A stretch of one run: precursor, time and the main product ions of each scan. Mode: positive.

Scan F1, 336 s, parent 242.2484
88.0755;8
102.0917;9
104.0443;5
134.9769;6
148.9738;7
150.1357;10
171.1595;5
180.9861;6
183.0816;5
196.8576;8
200.8835;9
242.2464;100

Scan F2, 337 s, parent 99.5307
78.0112;56
87.0047;96
90.9477;63
95.0066;46
96.0106;100
97.0264;57

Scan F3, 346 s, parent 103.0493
79.0182;16
88.0231;100
90.0189;5
97.0275;67
100.0337;5
101.0270;4

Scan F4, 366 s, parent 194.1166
89.0587;9
115.0378;8
117.0210;10
133.0893;9
135.0401;11
136.0512;10
142.0149;11
148.0253;7
171.0146;8
192.1332;11
194.1176;100

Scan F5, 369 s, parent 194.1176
89.0601;16
132.9620;6
133.0614;9
134.0713;4
135.0421;29
149.0097;15
151.9494;9
152.9704;7
167.0302;8
170.9780;9
176.1136;6
177.1130;6
178.0315;10
184.9854;4
194.1188;100

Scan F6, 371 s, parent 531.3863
80.9454;3
133.0632;4
136.9976;4
174.9102;4
208.0295;4
228.9023;5
250.7897;3
265.2501;5
340.2181;5
341.0737;3
411.1690;5
422.8444;4
460.0339;5
486.2420;4
486.5644;4
511.3219;4
528.2432;4
528.3005;6
529.2419;5
529.3091;4
529.3342;4
531.3813;100

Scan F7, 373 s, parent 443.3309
83.0194;9
128.9525;5
193.0544;5
198.8613;9
201.1643;7
223.1340;7
234.8444;7
243.0224;7
276.9653;10
295.1823;7
318.1657;10
334.8864;5
336.2259;6
336.8138;6
352.1612;5
356.0649;6
371.0870;6
385.2685;8
411.2268;10
441.2971;5
441.3680;8
443.3372;100

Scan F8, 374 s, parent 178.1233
97.9891;7
119.0156;8
119.0483;24
138.0681;9
149.0143;8
149.9380;8
152.9654;6
153.9573;8
159.0062;11
159.9631;9
165.9752;10
166.9840;9
167.0156;6
178.1242;100

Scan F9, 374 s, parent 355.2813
89.0346;7
91.0559;8
95.0841;8
109.0975;7
125.1329;7
127.1095;7
149.1313;7
157.0705;6
158.0322;7
167.1411;10
242.0655;7
245.2240;11
263.2035;9
263.2341;32
288.9196;8
314.2909;9
319.9774;10
336.2184;14
337.2679;12
338.0164;7
348.8916;9
355.2839;100

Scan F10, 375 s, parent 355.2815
75.0243;9
81.0692;11
95.0160;10
118.0636;11
131.0907;17
155.1413;10
174.9790;8
194.0036;9
215.1438;8
238.9424;9
245.2293;9
254.9282;10
257.2286;12
263.2341;22
264.2486;10
288.8943;10
313.2888;15
323.0884;12
331.2991;19
334.1075;11
338.2824;8
355.2815;100

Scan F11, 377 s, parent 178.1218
101.0016;9
109.1025;6
134.9584;15
140.0448;12
148.0034;14
149.0150;7
150.0056;5
178.1211;100

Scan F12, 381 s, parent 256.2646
86.0945;7
88.0770;7
137.1002;11
149.0136;9
161.0797;8
161.9569;7
162.9541;5
181.1579;9
181.9849;6
184.1637;7
186.9931;9
195.0145;17
212.9914;5
239.1604;5
256.2629;100

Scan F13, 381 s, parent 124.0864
79.0214;15
83.0535;5
88.0194;13
89.0203;17
100.0311;21
107.0553;16
113.0342;15
113.9608;8
124.0868;100

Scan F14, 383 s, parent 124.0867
123.0453;12
123.0892;17
124.0358;32
124.0869;100

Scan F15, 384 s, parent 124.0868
90.0194;11
112.0425;11
113.9632;4
124.0884;100

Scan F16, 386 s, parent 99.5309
87.0035;100
96.0111;56
97.0125;33

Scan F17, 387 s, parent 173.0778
99.0828;4
113.9436;3
122.0142;5
130.0819;4
131.9266;13
133.9415;2
149.9415;20
154.9704;4
155.9875;4
165.9668;3
168.9498;5
173.0758;100

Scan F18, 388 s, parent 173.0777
149.9422;12
150.0146;3
151.9781;6
173.0784;100

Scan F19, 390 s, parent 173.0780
90.8941;5
131.9259;5
149.9412;12
149.9911;7
167.9470;4
173.0780;100

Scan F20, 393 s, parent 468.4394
147.1166;12
175.9808;8
184.0713;13
228.9067;19
258.9574;8
269.2042;9
273.0744;8
283.0747;9
294.0655;12
310.9567;8
311.2902;27
311.7065;8
318.9453;9
333.9354;9
356.2447;12
363.6666;8
368.3527;39
369.3513;8
370.0193;10
412.3721;12
417.8314;10
468.4408;100

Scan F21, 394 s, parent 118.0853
97.9917;6
108.9562;5
118.0846;100

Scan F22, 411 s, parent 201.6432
132.9569;18
161.0851;26
178.9711;20
179.1264;57
185.0698;10
188.1361;49
190.0849;14
190.1354;100
199.1356;72

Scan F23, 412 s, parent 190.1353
104.0087;52
145.9896;54
149.1249;48
167.9750;30
169.9297;46
170.1526;39
170.9981;67
172.9514;72
175.9966;50
178.8046;52
179.1282;89
187.1038;78
188.0375;57
188.1280;87
190.1341;100

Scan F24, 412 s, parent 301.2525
97.1045;6
133.0530;6
135.1183;5
138.0221;4
141.0205;3
167.0368;5
179.1310;6
185.9803;4
187.8104;3
188.1313;7
229.0893;5
236.1037;5
240.1320;4
258.1400;6
269.0460;4
274.8839;5
278.1740;3
282.2720;15
283.2841;8
301.2518;100

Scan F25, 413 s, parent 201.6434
133.9590;23
135.9519;10
170.1221;12
177.9592;11
178.8402;21
178.9678;15
179.1276;100
179.1774;6
179.2198;7
179.8420;18
184.0933;17
185.2145;18
187.8355;6
188.1306;33
190.1371;30
191.1398;20
194.1621;14
199.1403;16

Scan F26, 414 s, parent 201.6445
128.9538;18
159.0289;25
170.1249;31
174.1165;19
179.1297;100
182.1137;18
188.1358;44
195.0734;15
195.9870;22
200.0540;14

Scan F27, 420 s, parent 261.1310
151.9708;10
184.9561;7
192.1796;7
232.1440;7
261.1302;100

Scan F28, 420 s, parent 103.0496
79.0185;14
88.0228;100
89.0250;8
97.0272;62
98.0300;7
100.0321;7
103.0510;5

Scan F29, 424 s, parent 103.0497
78.0120;6
79.0185;14
88.0230;100
88.1044;4
97.0276;55
103.0489;7

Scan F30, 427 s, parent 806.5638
104.1072;9
125.0003;7
129.1031;7
184.0733;100
185.0766;14
611.1436;4
714.9829;4
782.3666;4
804.5421;9
806.5657;36

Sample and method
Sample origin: Mus musculus
Mass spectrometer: maXis
Health: autism spectrum disorder model
Dataset: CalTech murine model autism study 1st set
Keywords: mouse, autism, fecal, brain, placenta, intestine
